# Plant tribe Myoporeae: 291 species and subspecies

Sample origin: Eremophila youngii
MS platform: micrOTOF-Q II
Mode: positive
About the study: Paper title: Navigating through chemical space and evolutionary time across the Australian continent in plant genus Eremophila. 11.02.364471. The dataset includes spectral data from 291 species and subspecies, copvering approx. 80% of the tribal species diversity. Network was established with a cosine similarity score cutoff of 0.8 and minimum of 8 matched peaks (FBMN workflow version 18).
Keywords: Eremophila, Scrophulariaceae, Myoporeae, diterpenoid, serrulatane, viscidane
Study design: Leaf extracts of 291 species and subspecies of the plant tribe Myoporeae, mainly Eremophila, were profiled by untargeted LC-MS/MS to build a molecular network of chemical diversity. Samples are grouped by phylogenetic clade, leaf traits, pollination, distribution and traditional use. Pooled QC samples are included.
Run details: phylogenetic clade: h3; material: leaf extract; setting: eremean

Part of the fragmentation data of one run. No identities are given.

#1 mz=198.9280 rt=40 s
84.9593 999
110.0057 207
124.9449 108
128.0215 80
160.9580 61
96.9432 54

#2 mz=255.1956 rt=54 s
196.1704 999
72.0809 235
197.1729 161
70.0638 127
107.0853 102
153.0572 62
81.0702 54
79.0575 49
136.1119 47
149.0924 46
110.0976 44
194.1569 41
121.0968 41
176.1434 34

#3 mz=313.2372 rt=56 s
196.1714 999
197.1723 239
194.1553 106
132.0425 85
198.1729 84
68.0484 61
76.0760 56
123.1144 54

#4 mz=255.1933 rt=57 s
196.1700 999
197.1726 170
107.0849 155
72.0820 114
70.0658 93
93.0677 72
153.0504 60
81.0674 51
110.0946 49
79.0535 41
149.0969 38
110.0397 35

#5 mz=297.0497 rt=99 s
105.0338 999
77.0382 127
106.0390 110
73.0259 41
101.0269 32

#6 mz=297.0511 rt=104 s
105.0344 999
106.0373 120
77.0377 112

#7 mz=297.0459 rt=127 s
105.0335 999
77.0387 222
106.0371 132
79.0608 55

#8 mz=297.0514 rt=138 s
105.0338 999
77.0395 124
106.0380 121

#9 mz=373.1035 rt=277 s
105.0340 999
179.0710 166
141.0182 137
197.0816 101
106.0384 76
113.0267 42
123.0449 34
180.0739 32

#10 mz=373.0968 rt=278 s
105.0338 999
179.0712 303
141.0201 111
106.0362 82
197.0842 78
77.0366 37
131.0375 36
113.0257 33

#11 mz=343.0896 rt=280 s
177.0544 999
145.0287 240
178.0585 106

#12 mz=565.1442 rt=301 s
427.1041 999
409.0909 842
511.1253 504
529.1315 479
547.1485 410
499.1335 340
481.1185 320
445.1094 311
397.0928 302
493.1137 297
379.0795 245
457.1185 227
512.1426 222
475.1264 189
500.1225 187
391.0802 177
530.1373 177
325.0666 161
